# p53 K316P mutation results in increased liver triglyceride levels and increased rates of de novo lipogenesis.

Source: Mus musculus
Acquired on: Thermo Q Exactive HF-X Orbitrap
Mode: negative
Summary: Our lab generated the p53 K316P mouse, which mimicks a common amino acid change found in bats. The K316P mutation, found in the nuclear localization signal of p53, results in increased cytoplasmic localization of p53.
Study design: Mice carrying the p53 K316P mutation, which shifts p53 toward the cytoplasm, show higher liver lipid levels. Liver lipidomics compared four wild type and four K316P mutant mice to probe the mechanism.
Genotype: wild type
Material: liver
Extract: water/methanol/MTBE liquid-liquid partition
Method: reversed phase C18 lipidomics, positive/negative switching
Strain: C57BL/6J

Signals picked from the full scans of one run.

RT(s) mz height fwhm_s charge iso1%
953 312.919 2.2e5 77 - -
953 863.500 2.2e5 7 - -
953 863.614 1.7e5 45 - -
953 323.107 1.1e5 26 - -
953 387.026 9.0e4 19 - -
955 1782.581 1.6e5 21 - -
955 435.007 1.3e5 18 - -
955 861.054 1.1e5 12 - -
955 373.069 1.1e5 16 - -
955 381.016 8.5e4 10 - -
956 1190.065 4.8e5 7 1 99
956 885.940 1.8e5 54 - -
956 1818.190 1.6e5 26 - -
956 927.987 1.5e5 25 - -
956 1473.977 1.3e5 14 - -
956 395.013 1.1e5 18 - -
956 204.989 1.1e5 14 - -
957 1718.547 3.0e5 52 1 108
957 732.769 1.7e5 61 - -
957 1478.006 1.4e5 25 - -
957 338.988 1.2e5 10 - -
957 507.007 1.2e5 8 - -
959 768.551 2.0e5 163 - -
959 899.956 1.4e5 26 - -
959 477.017 1.3e5 22 - -
959 1779.209 1.3e5 8 - -
959 439.001 1.1e5 10 - -
959 400.986 1.1e5 34 - -
959 1947.407 1.0e5 11 - -
959 319.000 9.5e4 25 - -
960 898.106 4.0e5 113 - -
960 413.004 9.6e4 19 - -
960 740.522 8.8e4 17 - -
962 532.214 2.8e5 69 - -
962 354.204 1.3e5 122 - -
962 398.988 1.1e5 25 - -
962 485.004 8.2e4 28 - -
963 863.545 4.0e5 22 - -
963 495.007 1.0e5 22 - -
963 475.001 9.8e4 13 - -
